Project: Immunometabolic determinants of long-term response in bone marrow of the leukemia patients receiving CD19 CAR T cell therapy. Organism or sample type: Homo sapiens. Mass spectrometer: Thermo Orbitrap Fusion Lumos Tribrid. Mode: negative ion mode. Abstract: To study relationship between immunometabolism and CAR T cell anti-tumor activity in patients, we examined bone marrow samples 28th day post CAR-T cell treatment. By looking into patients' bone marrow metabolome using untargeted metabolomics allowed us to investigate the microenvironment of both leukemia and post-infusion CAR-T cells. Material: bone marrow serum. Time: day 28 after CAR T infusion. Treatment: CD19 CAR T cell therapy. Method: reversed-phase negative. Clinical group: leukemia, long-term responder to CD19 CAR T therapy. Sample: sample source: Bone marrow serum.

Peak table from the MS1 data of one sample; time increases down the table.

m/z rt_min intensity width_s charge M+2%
377.2696 10.53 4.9e5 2 - -
507.2238 10.55 6.3e5 9 - -
353.2698 10.55 4.6e5 5 - -
103.9314 10.55 2.9e5 8 - -
514.9958 10.55 2.7e5 4 - -
526.9964 10.55 2.4e5 3 - -
369.1933 10.55 2.2e5 5 - -
573.0375 10.55 2.1e5 5 - -
615.0091 10.55 2.0e5 4 - -
745.5528 10.56 6.9e5 69 - -
464.3466 10.56 3.5e5 22 - -
599.0351 10.56 2.4e5 8 - -
366.9831 10.56 2.4e5 6 - -
300.9389 10.57 2.8e5 11 - -
525.0560 10.57 2.7e5 7 - -
422.9901 10.57 2.5e5 10 - -
395.0330 10.57 2.4e5 3 - -
455.0338 10.57 2.2e5 7 - -
299.9463 10.59 2.9e5 11 - -
339.1999 10.59 2.4e5 3 - -
483.3694 10.60 1.2e6 13 1 -
537.4163 10.60 5.6e5 3 - -
435.3120 10.60 3.4e5 9 - -
409.2963 10.60 3.3e5 2 - -
487.3426 10.60 3.0e5 6 - -
552.3311 10.60 2.6e5 4 - -
462.2994 10.61 2.9e5 3 - -
178.2971 10.61 6.3e5 5 - -
157.0506 10.61 2.6e5 8 - -
492.9930 10.61 2.4e5 7 - -
381.0352 10.61 2.2e5 3 - -
417.3015 10.64 1.0e6 3 - -
533.3849 10.64 3.6e5 26 - -
192.9894 10.64 2.9e5 16 - -
545.0434 10.66 2.9e5 19 - -
470.9895 10.66 2.2e5 4 - -
261.9140 10.66 4.5e5 89 - -
104.9290 10.66 3.2e5 54 - -
255.0260 10.66 2.9e5 10 - -
495.0460 10.66 2.5e5 6 - -
651.0278 10.67 2.8e5 11 - -
503.0340 10.67 2.4e5 9 - -
557.0055 10.68 3.0e5 5 - -
524.9991 10.68 2.8e5 2 - -
437.3277 10.69 9.5e5 3 - -
204.9894 10.69 3.2e5 25 - -
366.9830 10.70 3.0e5 9 - -
571.0215 10.70 2.5e5 8 - -
482.9897 10.70 2.4e5 4 - -
451.3435 10.72 5.9e5 12 - -
625.0502 10.72 2.9e5 20 - -
581.0446 10.72 2.7e5 10 - -
297.2436 10.74 3.6e5 2 - -
599.0352 10.74 3.4e5 8 - -
330.9824 10.74 2.8e5 16 - -
485.3850 10.75 1.1e6 2 - -
511.4001 10.75 5.6e5 3 - -
665.0424 10.75 3.0e5 7 - -
516.9930 10.75 2.7e5 7 - -
547.0021 10.75 2.3e5 4 - -
793.5358 10.77 3.5e5 9 - -
850.5604 10.77 3.2e5 30 - -
393.3011 10.78 7.0e5 3 - -
530.3256 10.78 4.9e5 11 - -
421.0296 10.78 2.5e5 16 - -
548.9992 10.78 2.5e5 8 - -
178.2947 10.79 5.5e5 12 - -
507.3689 10.79 2.9e5 4 - -
515.3742 10.80 9.9e5 3 - -
617.0256 10.80 2.8e5 3 - -
639.0284 10.80 2.7e5 8 - -
531.0468 10.80 2.6e5 4 - -
395.0328 10.80 2.6e5 5 - -
597.0555 10.82 3.4e5 16 - -
693.0367 10.82 3.1e5 6 - -
581.0056 10.82 2.8e5 6 - -
178.2965 10.83 6.7e5 11 - -
557.0056 10.83 2.7e5 7 - -
609.0177 10.83 2.6e5 4 - -
306.9824 10.84 2.8e5 29 - -
593.0247 10.85 2.6e5 5 - -
617.0254 10.87 3.3e5 4 - -
191.0135 10.87 2.8e5 5 - -
381.0354 10.87 2.8e5 7 - -
344.9793 10.87 2.7e5 6 - -
485.3849 10.88 3.9e5 2 - -
573.0377 10.88 2.8e5 6 - -
536.4041 10.90 4.1e5 8 - -
453.3590 10.91 3.7e5 5 - -
317.0230 10.91 3.6e5 7 - -
545.0436 10.91 3.6e5 5 - -
470.9893 10.91 3.0e5 8 - -
360.2111 10.92 3.5e5 8 - -
647.0523 10.92 2.6e5 8 - -
414.9842 10.93 3.5e5 8 - -
541.3344 10.93 3.0e5 5 - -
507.3692 10.94 3.6e5 5 - -
583.0019 10.95 3.8e5 17 - -
518.9898 10.95 3.3e5 8 - -
128.9968 10.96 3.8e5 49 - -
206.9884 10.96 3.8e5 41 - -
480.3100 10.96 3.6e5 7 - -
287.0323 10.96 2.7e5 5 - -
591.4637 10.98 4.5e5 5 - -
511.2564 10.99 4.8e5 25 - -
164.9968 10.99 4.1e5 15 - -
627.0292 10.99 3.9e5 14 - -
221.0040 10.99 2.9e5 17 - -
547.0586 11.00 4.6e5 71 - -
412.9871 11.00 3.9e5 24 - -
423.0273 11.01 4.0e5 20 - -
609.0181 11.01 3.1e5 4 - -
399.3271 11.02 8.0e5 3 - -
651.0276 11.02 5.2e5 12 - -
591.0483 11.02 4.5e5 4 - -
615.0087 11.02 4.1e5 29 - -
675.0464 11.02 4.1e5 18 - -
116.9957 11.02 4.0e5 33 - -
204.9894 11.02 3.9e5 13 - -
560.9989 11.02 3.5e5 8 - -
531.0472 11.02 3.4e5 8 - -
511.0401 11.03 9.3e5 64 - -
118.9267 11.03 8.0e5 9 - -
559.0413 11.03 6.5e5 51 - -
493.3900 11.03 6.3e5 13 - -
541.0506 11.03 4.9e5 26 - -
575.0352 11.03 4.2e5 5 - -
400.9873 11.03 4.2e5 28 - -
395.0333 11.03 3.9e5 9 - -
130.9289 11.03 3.6e5 7 - -
427.0405 11.03 3.6e5 11 - -
473.0434 11.03 3.6e5 11 - -
343.1400 11.03 3.6e5 5 - -
455.0342 11.03 3.5e5 19 - -
366.9830 11.03 3.5e5 14 - -
200.9979 11.03 3.4e5 14 - -
369.1936 11.03 3.2e5 21 - -
383.0317 11.03 3.1e5 8 - -
540.3311 11.04 1.1e6 20 - -
453.3591 11.04 6.4e5 6 - -
559.4734 11.04 5.6e5 11 - -
136.8917 11.04 5.0e5 8 - -
599.0356 11.04 4.4e5 8 - -
525.0373 11.04 4.4e5 27 - -
342.9829 11.04 4.3e5 32 - -
533.0247 11.04 4.3e5 20 - -
244.9848 11.04 4.2e5 49 - -
482.9898 11.04 3.9e5 11 - -
492.9934 11.04 3.3e5 6 - -
330.9825 11.04 3.3e5 14 - -
545.0437 11.05 4.3e5 25 - -
553.0318 11.05 4.2e5 14 - -
173.0030 11.05 4.0e5 35 - -
424.9871 11.05 3.8e5 42 - -
285.0164 11.05 3.6e5 28 - -
538.9966 11.05 3.5e5 6 - -
593.0252 11.06 3.9e5 3 - -
625.0501 11.07 4.3e5 17 - -
615.0460 11.08 5.7e5 81 - -
878.5921 11.08 4.6e5 9 - -
591.4635 11.08 4.1e5 4 - -
495.0460 11.08 3.7e5 9 - -
445.3172 11.08 1.0e6 3 - -
459.3486 11.08 9.5e5 3 - -
231.0874 11.08 6.0e5 8 - -
271.1186 11.08 5.9e5 2 - -
134.8652 11.08 5.0e5 25 - -
259.1186 11.08 4.5e5 5 - -
466.3622 11.08 4.3e5 7 - -
647.0156 11.08 3.8e5 6 - -
157.0506 11.09 1.1e6 5 - -
215.0924 11.09 1.1e6 8 - -
273.1343 11.09 7.2e5 7 - -
132.8678 11.09 6.8e5 39 - -
339.2000 11.09 6.3e5 16 - -
187.0612 11.09 6.1e5 11 - -
159.0663 11.09 6.0e5 31 - -
287.1136 11.09 5.9e5 6 - -
471.3482 11.09 5.6e5 12 - -
243.0875 11.09 5.5e5 3 - -
259.0822 11.09 5.5e5 13 - -
273.0979 11.09 5.3e5 8 - -
491.3743 11.10 1.0e6 9 - -
439.3798 11.10 3.6e5 3 - -
514.9961 11.11 4.1e5 26 - -
423.0273 11.11 3.8e5 5 - -
571.0027 11.11 3.8e5 10 - -
132.9907 11.11 3.3e5 11 - -
511.4004 11.12 1.1e6 5 - -
417.0366 11.12 5.1e5 86 - -
467.3145 11.13 1.1e6 5 - -
581.0059 11.13 4.2e5 7 - -
205.0092 11.14 5.0e5 126 - -
605.0261 11.14 3.4e5 10 - -
557.0057 11.15 4.0e5 6 - -
407.0337 11.15 3.7e5 9 - -
497.0608 11.15 3.6e5 8 - -
142.9926 11.15 3.5e5 13 - -
397.3325 11.15 3.4e5 6 - -
315.0270 11.15 3.4e5 4 - -
